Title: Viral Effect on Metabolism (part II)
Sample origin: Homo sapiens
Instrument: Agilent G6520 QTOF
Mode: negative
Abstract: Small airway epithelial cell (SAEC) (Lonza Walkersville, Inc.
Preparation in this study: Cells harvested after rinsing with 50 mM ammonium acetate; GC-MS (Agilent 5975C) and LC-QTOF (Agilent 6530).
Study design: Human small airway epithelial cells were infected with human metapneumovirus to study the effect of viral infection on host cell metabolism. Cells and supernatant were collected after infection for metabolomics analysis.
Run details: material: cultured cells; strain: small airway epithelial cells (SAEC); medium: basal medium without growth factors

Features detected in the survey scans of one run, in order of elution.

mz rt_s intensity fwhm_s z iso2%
152.035 131 1.1e3 39 - -
495.140 131 1.1e3 19 - -
233.187 132 1.6e3 15 - -
390.812 132 1.2e3 22 - -
265.111 133 2.4e3 21 - -
133.065 133 2.2e3 17 - -
401.051 133 1.5e3 12 - -
223.070 133 1.3e3 5 - -
329.157 133 1.1e3 12 - -
293.180 133 1.0e3 6 - -
423.112 133 1.0e3 13 - -
253.077 134 1.9e3 11 - -
683.223 134 1.9e3 12 - -
399.070 134 1.8e3 9 - -
299.117 134 1.5e3 16 - -
705.205 134 1.2e3 8 - -
386.816 135 1.5e3 19 - -
271.085 135 1.4e3 19 - -
352.855 135 1.4e3 69 - -
179.056 135 1.1e3 14 - -
212.075 136 2.1e3 14 - -
123.011 137 2.4e3 21 - -
716.544 137 1.4e3 8 - -
784.571 137 1.2e3 17 - -
814.552 137 1.2e3 6 - -
173.957 138 2.7e3 8 - -
155.946 138 2.2e3 9 - -
854.563 138 2.2e3 9 - -
796.547 138 2.1e3 5 1 -
730.533 138 2.0e3 8 - -
217.030 138 2.0e3 6 - -
852.543 138 1.9e3 7 1 -
826.529 138 1.9e3 14 1 -
351.094 138 1.8e3 5 - -
823.578 138 1.6e3 10 - -
291.103 138 1.6e3 6 - -
880.574 138 1.5e3 10 - -
728.529 138 1.5e3 7 - -
220.065 138 1.4e3 6 - -
347.011 138 1.4e3 17 - -
714.529 138 1.4e3 5 - -
906.586 138 1.4e3 5 - -
701.539 138 1.3e3 7 - -
419.239 138 1.2e3 9 - -
695.460 138 1.2e3 34 - -
932.598 138 1.2e3 12 - -
812.547 138 1.0e3 13 - -
698.541 139 3.0e3 7 - -
768.523 139 2.4e3 6 1 -
202.054 139 2.2e3 9 - -
174.956 139 2.2e3 10 - -
365.110 139 1.4e3 7 - -
271.031 139 1.3e3 5 - -
116.999 139 1.2e3 49 - -
367.356 139 1.0e3 18 - -
249.034 140 2.7e3 4 - -
235.044 140 2.2e3 6 - -
196.996 140 1.8e3 4 - -
112.985 140 1.6e3 14 - -
306.996 140 1.3e3 5 - -
279.231 140 1.2e3 28 - -
207.199 140 1.0e3 29 - -
390.973 140 1.0e3 4 - -
269.247 141 2.7e3 11 - -
293.177 141 2.1e3 9 - -
261.060 141 1.9e3 9 - -
207.012 141 1.3e3 7 - -
185.154 141 1.2e3 34 - -
138.021 141 1.2e3 14 - -
242.217 141 1.2e3 10 - -
137.027 142 2.6e3 8 - -
339.200 142 2.3e3 8 - -
115.076 142 2.2e3 55 - -
183.005 142 2.0e3 6 - -
165.035 142 2.0e3 10 - -
297.153 142 1.6e3 10 - -
257.238 142 1.6e3 10 - -
727.994 142 1.6e3 10 - -
267.234 142 1.6e3 10 - -
129.091 142 1.5e3 33 - -
866.006 142 1.4e3 11 - -
783.002 142 1.4e3 8 - -
242.175 142 1.2e3 11 - -
693.971 142 1.2e3 8 - -
691.974 142 1.2e3 35 - -
807.991 142 1.1e3 15 - -
840.003 142 1.1e3 6 - -
1015.989 142 1.1e3 11 1 -
1010.026 142 1.0e3 15 - -
994.034 142 1.0e3 8 - -
832.605 143 3.0e3 7 - -
808.610 143 2.4e3 7 - -
739.520 143 2.1e3 11 - -
645.451 143 1.9e3 9 1 -
685.517 143 1.8e3 9 - -
831.603 143 1.8e3 6 - -
834.600 143 1.6e3 6 - -
211.133 143 1.5e3 5 - -
605.997 143 1.5e3 89 - -
757.557 143 1.4e3 4 - -
